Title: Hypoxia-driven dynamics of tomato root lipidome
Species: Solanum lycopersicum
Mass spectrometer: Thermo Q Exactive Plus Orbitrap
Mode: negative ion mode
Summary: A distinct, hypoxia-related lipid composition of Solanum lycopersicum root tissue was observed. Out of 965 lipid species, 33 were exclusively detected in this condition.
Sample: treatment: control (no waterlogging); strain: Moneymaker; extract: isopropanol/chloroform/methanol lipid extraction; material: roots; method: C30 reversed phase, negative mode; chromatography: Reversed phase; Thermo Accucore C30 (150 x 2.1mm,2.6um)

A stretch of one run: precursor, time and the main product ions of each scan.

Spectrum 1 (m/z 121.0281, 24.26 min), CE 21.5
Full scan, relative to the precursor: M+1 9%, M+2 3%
m/e	int
121.0282	999
94.0284	64
69.8794	27
64.9163	27
80.0663	26

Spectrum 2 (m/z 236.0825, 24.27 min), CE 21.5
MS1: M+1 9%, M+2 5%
m/e	int
178.0399	999
176.0242	812
174.0086	258
236.0827	222
91.9300	195
103.9186	186
190.9274	107
107.9247	97
145.9294	96
53.0026	84
75.9044	69
119.9015	69

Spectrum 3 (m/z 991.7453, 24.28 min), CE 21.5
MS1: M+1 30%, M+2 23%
m/e	int
991.7455	999
255.2334	136
735.5044	79
241.2173	58
749.5192	20
285.0001	19
152.9325	17
208.9267	16
235.7603	15
239.0862	15
106.0727	15
410.0929	14
118.1126	14
154.1247	13

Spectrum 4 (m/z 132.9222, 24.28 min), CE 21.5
m/e	int
115.9194	999
132.9221	187
100.9320	57
116.9193	43

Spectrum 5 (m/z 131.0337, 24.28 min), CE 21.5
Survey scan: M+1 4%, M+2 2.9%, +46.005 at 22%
m/e	int
87.0436	999
113.9250	408
131.0336	380
85.0645	249

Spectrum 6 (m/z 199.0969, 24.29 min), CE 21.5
m/e	int
199.0967	999
155.1068	902
156.8936	713
96.9245	250
110.9416	227
137.0957	175
154.8938	154
78.0834	135
181.0850	127
61.0636	124
97.0642	119

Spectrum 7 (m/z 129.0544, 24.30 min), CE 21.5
m/e	int
85.0279	999
101.0230	433
129.0541	402

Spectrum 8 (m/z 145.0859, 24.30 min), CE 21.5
m/e	int
115.9194	999
100.9321	426
101.0593	252
83.0488	230
145.0862	185
116.9193	142
71.0603	115
99.0799	115
99.9244	65
116.9270	54
101.9321	34

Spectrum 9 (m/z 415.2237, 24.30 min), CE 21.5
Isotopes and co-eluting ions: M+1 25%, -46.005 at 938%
m/e	int
70.8649	999
70.8692	652
113.0609	355
50.9580	307
54.5180	283
240.6507	281
54.5154	251
129.4643	249
55.0124	244

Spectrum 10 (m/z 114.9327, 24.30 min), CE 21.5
m/e	int
114.9327	999
99.9243	566
68.9942	507
97.9300	100
71.0123	70

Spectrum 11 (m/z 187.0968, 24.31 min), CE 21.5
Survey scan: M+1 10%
m/e	int
187.0968	999
125.0959	465
159.8929	46
158.8921	42
143.8976	34
70.8819	33
126.0993	30
70.8861	25
169.0864	24
142.8971	18
59.0123	18
115.9195	16
99.9241	15
143.1067	14

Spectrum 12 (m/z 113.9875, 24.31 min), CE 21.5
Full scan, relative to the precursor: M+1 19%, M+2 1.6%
m/e	int
68.9942	999
69.9976	852
113.9876	153
97.9299	65
59.0487	61

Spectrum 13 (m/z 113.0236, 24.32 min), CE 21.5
m/e	int
68.9942	999

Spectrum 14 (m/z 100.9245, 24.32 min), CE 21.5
m/e	int
100.9245	999
68.0137	27
85.9226	24

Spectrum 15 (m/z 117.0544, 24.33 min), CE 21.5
m/e	int
99.9243	999
73.0280	159
100.9243	121

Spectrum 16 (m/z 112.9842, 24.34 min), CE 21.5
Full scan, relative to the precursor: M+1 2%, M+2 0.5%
m/e	int
68.9942	999
112.9842	101

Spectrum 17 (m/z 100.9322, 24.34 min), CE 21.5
m/e	int
100.9321	999
100.9245	398
99.9243	330
101.0229	12
100.9660	10

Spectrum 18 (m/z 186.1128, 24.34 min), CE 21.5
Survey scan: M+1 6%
m/e	int
186.1127	999
125.0959	650
158.8920	85
142.8971	81
71.0221	80
139.8883	27
50.9378	17

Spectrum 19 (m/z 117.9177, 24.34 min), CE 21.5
m/e	int
99.9243	999
117.9177	367
100.9245	157
101.9226	32

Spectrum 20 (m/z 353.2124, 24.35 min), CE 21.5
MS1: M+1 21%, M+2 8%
m/e	int
353.2119	999
68.9723	670
241.8944	24
346.7615	23
161.0152	22
140.0749	22
103.1162	22
84.0391	21

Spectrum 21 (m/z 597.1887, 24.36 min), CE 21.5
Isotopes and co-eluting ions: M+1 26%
m/e	int
158.9744	999
115.9194	331
100.9323	190
112.9842	135
471.4593	49
307.8121	48
343.0444	42
471.0965	41
515.6802	40

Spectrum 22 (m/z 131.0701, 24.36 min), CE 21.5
m/e	int
87.0437	999
113.9248	966
131.0701	669
85.0644	325
99.9241	304
66.0514	120
69.0330	114

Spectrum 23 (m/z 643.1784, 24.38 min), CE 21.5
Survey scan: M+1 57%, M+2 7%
m/e	int
158.9744	999
115.9194	434
100.9322	217
231.7927	39
147.9761	39
212.9870	35
50.9519	30

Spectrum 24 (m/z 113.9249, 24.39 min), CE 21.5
m/e	int
68.9942	999
69.9976	876
113.9248	731
97.9296	110
70.9055	68
59.0486	39
57.0331	24

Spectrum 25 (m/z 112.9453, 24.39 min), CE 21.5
m/e	int
68.9942	999

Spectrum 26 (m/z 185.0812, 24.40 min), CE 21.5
m/e	int
156.8938	999
141.0910	819
140.8987	661
185.0808	620
125.0958	237
138.8902	88
123.0806	70
127.8892	52

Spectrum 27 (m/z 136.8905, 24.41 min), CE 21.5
m/e	int
136.8905	999
93.0331	245
93.0443	37

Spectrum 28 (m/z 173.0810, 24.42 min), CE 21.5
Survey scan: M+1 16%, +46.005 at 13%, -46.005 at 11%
m/e	int
173.0811	999
111.0802	594
129.8781	95
99.9242	70
116.9271	67
115.9192	58
59.0123	52
129.0909	43
129.0539	42
155.0704	35
100.9325	22
127.1117	21
87.0440	20
57.0330	20

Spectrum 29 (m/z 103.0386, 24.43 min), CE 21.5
m/e	int
57.0330	999
103.0387	349
59.0487	299
100.9246	182
57.9065	59

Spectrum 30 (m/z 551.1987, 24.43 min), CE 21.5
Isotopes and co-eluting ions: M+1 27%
m/e	int
112.9842	999
68.9942	83
548.0736	37
203.9147	29
94.0555	29
88.8753	28
139.8149	27
74.0984	26
174.0529	26
202.8040	25

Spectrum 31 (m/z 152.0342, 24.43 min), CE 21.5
m/e	int
152.0341	999
91.9298	125
120.8958	97
78.9575	65
50.0125	50
53.0030	45
51.9987	42

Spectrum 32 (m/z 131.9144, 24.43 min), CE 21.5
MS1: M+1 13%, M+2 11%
m/e	int
115.9194	999
100.9322	87
99.9244	59

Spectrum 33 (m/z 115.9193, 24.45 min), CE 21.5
m/e	int
115.9193	999
99.9243	118

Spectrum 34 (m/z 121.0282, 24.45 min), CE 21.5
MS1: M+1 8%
m/e	int
121.0282	999
94.0284	62
74.8850	22
112.1144	21

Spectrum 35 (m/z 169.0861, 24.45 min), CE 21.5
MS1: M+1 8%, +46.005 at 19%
m/e	int
125.0958	999
169.0860	538
125.0595	83
97.0643	83
71.0489	80
123.0802	46
83.0490	42
69.0331	36

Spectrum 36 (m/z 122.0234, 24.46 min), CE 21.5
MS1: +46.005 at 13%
m/e	int
122.0235	999
70.0408	331
94.0283	298

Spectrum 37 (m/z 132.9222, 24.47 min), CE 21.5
m/e	int
115.9193	999
132.9222	209
100.9321	67
116.9196	46

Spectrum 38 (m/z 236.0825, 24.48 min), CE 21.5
m/e	int
178.0400	999
176.0243	750
236.0830	347
103.9189	300
174.0089	271
91.9300	217
204.9402	203
203.9407	175
145.9296	113
107.9247	108
135.9919	94
133.9770	92
190.9293	88
87.9238	79

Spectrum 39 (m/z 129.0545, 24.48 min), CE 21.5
m/e	int
70.9726	999
85.0280	999
129.0545	456
99.9241	282
101.0230	233
63.0917	206
80.0460	182

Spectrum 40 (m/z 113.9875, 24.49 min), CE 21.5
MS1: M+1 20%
m/e	int
68.9942	999
69.9976	927
113.9876	215
97.9298	92
59.0486	34
57.0328	31

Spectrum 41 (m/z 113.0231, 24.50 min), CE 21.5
m/e	int
68.9942	999

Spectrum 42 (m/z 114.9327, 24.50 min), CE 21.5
m/e	int
114.9327	999
99.9243	504
68.9942	449
97.9298	82
71.0122	48
105.8835	22
71.0490	21

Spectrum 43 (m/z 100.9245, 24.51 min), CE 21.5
m/e	int
100.9321	999
100.9246	395
99.9243	323
101.0230	8

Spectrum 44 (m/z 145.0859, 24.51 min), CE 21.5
m/e	int
115.9193	999
100.9321	432
101.0593	128
83.0488	116
116.9194	108
145.0858	79
99.9244	60
101.9322	52
116.9270	45
99.0799	31

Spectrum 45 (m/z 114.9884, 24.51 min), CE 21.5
m/e	int
99.9243	999
68.9942	459
97.9297	163
114.9883	45
71.0490	40
71.0123	34
66.9412	28

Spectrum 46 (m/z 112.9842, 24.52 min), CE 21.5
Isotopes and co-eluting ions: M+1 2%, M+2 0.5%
m/e	int
68.9942	999
112.9842	97

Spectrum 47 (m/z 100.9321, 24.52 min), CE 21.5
m/e	int
100.9322	999
57.0330	6

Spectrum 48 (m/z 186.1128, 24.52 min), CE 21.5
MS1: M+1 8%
m/e	int
186.1127	999
125.0959	660
158.8916	111
71.0225	90
142.8970	70
142.0944	32
143.1061	30
127.8880	22
92.0724	19
97.0640	18
82.0289	17
110.9492	16

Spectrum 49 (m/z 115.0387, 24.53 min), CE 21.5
m/e	int
99.9243	999
68.9942	532
97.9299	114

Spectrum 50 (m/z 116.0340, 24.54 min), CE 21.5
m/e	int
99.9243	999
100.9244	40
73.0279	39
97.9300	36

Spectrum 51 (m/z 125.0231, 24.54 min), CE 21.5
m/e	int
125.0229	999
96.9586	716
112.8389	138
100.0660	115

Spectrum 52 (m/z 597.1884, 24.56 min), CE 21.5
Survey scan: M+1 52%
m/e	int
158.9745	999
115.9193	463
100.9320	185
112.9843	106
238.2715	37
277.2963	36
86.0751	35
533.9098	34
113.8396	33
82.8821	28

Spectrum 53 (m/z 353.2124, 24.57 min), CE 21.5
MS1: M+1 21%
m/e	int
353.2119	999
70.7969	99
70.7927	41
80.2321	29
58.8602	28
114.4513	25
119.4264	25
166.1790	24
60.5907	23
52.9938	23
67.5067	23

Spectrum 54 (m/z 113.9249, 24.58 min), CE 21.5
m/e	int
68.9942	999
69.9976	925
113.9249	878
97.9298	105
70.9047	99
59.0486	43
70.9081	24
57.0330	23

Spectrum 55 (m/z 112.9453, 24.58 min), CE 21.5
m/e	int
68.9942	999

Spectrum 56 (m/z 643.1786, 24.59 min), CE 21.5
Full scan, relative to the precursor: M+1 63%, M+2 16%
m/e	int
158.9745	999
115.9193	396
100.9319	210
131.0780	41
232.7731	39
209.0530	35
356.7899	35
54.9043	34

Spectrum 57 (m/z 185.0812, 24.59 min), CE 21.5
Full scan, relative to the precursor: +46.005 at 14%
m/e	int
141.0909	999
156.8938	775
185.0812	725
140.8988	488
125.0957	223
141.9035	104
123.0804	94
139.8881	90
167.0698	89
82.0405	57
68.9301	56

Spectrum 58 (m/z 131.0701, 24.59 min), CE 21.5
m/e	int
113.9249	999
87.0437	970
131.0701	658
99.9243	500
85.0647	286
113.0229	117
108.0271	82
108.0354	82
119.1479	80
60.0333	78
59.9219	75

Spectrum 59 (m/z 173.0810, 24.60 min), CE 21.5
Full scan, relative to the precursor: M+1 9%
m/e	int
173.0810	999
111.0801	600
129.8777	80
59.0121	64
116.9272	56
129.0906	56
99.9243	55
127.1118	38
115.9191	37
129.0544	33
145.0343	30
145.0861	23
131.0807	21

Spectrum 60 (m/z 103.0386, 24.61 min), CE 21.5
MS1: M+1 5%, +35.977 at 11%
m/e	int
57.0331	999
103.0385	389
59.0487	210
100.9246	144
86.9367	74

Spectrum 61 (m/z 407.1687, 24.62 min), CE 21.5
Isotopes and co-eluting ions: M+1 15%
m/e	int
112.9842	999
68.9941	107
182.0127	60
184.9325	58
70.9577	57

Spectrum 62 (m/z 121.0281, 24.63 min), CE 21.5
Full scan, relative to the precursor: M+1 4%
m/e	int
121.0281	999
94.0283	61
119.0533	19
88.0631	18

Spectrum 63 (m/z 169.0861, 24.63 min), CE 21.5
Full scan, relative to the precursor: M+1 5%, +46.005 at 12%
m/e	int
125.0959	999
69.0265	620
169.0859	521
69.0307	350
125.0593	131
71.0486	98
97.0644	80
123.0801	62
125.8571	45
53.0019	44
143.9017	40

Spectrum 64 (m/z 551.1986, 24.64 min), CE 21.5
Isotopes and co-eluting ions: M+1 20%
m/e	int
112.9842	999
68.9942	103

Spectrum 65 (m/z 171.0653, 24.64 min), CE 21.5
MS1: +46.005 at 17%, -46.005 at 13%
m/e	int
127.0752	999
171.0657	462
70.9918	251
70.9960	151
109.0645	146
127.1115	123

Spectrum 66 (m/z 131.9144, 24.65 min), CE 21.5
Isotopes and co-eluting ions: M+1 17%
m/e	int
115.9193	999
99.9244	104
100.9322	67
71.1712	61
71.1750	46

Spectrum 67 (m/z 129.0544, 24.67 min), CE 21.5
m/e	int
85.0280	999
99.9244	511
101.0229	502
129.0545	340
52.9687	223
62.9617	176

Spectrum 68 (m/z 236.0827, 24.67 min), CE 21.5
m/e	int
178.0400	999
176.0242	948
91.9298	259
174.0090	244
103.9187	215
203.9396	184
204.9400	149
236.0853	139
107.9246	93
145.9296	85
163.1100	84
75.9000	72
180.0901	67

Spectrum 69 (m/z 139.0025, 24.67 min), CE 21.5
m/e	int
139.0028	999
111.0073	387
96.9585	237
84.0750	115
56.9129	111

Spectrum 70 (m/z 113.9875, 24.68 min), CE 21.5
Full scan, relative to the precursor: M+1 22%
m/e	int
68.9942	999
69.9976	871
113.9877	157
97.9300	78
59.0487	60
57.0331	41

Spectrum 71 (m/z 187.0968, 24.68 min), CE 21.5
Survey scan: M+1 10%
m/e	int
187.0968	999
125.0958	464
159.8930	61
143.8982	47
158.8920	44
142.8972	41
126.0990	29
143.0701	19
99.9242	15
125.0595	14
143.1060	13
115.9193	13
59.0122	12
116.9269	11

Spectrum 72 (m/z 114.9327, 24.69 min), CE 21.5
m/e	int
114.9327	999
99.9244	503
68.9943	473
97.9298	128
71.0123	51
71.0486	47
59.0121	43

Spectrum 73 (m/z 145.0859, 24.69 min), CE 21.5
m/e	int
115.9193	999
100.9322	388
83.0487	208
101.0593	181
145.0860	145
116.9194	109
99.0799	89
101.9321	59
116.9266	48
99.9242	45
132.9212	28
113.9375	22

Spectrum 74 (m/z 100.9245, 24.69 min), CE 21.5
m/e	int
100.9321	999
100.9245	410
99.9243	351
101.0230	23
100.9661	15

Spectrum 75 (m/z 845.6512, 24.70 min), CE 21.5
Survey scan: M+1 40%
m/e	int
70.9757	999
70.9713	582
502.1693	325
552.6090	301
760.9539	283
58.9862	224

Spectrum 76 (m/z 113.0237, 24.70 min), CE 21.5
m/e	int
68.9942	999

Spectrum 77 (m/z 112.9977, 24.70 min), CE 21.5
m/e	int
68.9942	999

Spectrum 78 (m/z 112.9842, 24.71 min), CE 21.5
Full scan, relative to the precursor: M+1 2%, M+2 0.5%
m/e	int
68.9942	999
112.9842	104

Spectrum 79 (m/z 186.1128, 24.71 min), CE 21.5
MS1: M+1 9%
m/e	int
186.1127	999
125.0958	591
142.8971	41
158.8914	37
127.8880	30
141.9036	21
125.0605	21
169.0856	18
53.0104	16

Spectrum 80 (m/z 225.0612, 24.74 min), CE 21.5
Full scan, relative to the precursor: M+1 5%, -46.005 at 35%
m/e	int
179.0544	999
89.0229	976
87.8876	493
59.0442	481
54.9871	384
61.9466	383

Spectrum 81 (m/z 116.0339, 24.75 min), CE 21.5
m/e	int
99.9243	999
73.0280	290
116.0339	125
98.0233	97
99.0074	45

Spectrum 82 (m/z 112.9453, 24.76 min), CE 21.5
m/e	int
68.9942	999

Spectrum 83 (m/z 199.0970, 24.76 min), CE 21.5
m/e	int
199.0966	999
155.1068	794
156.8939	650
70.9245	631
110.9415	315
96.9246	258
152.9163	116
51.0374	105
53.9184	105

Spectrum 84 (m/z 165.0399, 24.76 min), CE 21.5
m/e	int
149.0085	999
165.0398	715
121.0282	364
121.0646	95
156.8850	63

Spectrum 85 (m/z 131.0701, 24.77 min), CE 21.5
m/e	int
87.0436	999
131.0697	685
85.0642	442
113.9249	213
113.0224	148
99.9240	132

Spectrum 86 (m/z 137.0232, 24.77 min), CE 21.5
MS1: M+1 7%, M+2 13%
m/e	int
137.0233	999
93.0332	870
94.0288	153
84.9474	129
88.8735	121

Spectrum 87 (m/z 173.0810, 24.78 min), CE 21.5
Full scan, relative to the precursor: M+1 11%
m/e	int
173.0811	999
111.0802	581
59.0123	64
129.0911	59
129.0543	34
127.1111	31
112.0835	25
145.0342	25
115.9195	24
99.9247	19
69.9236	18

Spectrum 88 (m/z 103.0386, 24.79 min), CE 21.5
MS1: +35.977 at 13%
m/e	int
57.0331	999
103.0386	296
59.0487	212
52.0308	74

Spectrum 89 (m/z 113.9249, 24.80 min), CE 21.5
m/e	int
68.9942	999
69.9976	984
113.9248	424
59.0487	68
97.9300	45
98.1068	29
76.0934	25

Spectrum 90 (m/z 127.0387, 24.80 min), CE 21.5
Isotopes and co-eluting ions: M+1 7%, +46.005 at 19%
m/e	int
71.1705	999
83.0486	795
71.1744	617
127.0385	603
74.5368	261
68.1718	244
116.5373	236
53.4676	221
93.3396	213
71.1609	202

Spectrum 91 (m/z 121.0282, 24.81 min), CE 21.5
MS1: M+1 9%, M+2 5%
m/e	int
121.0282	999
94.0286	55
52.9884	26
111.0390	20
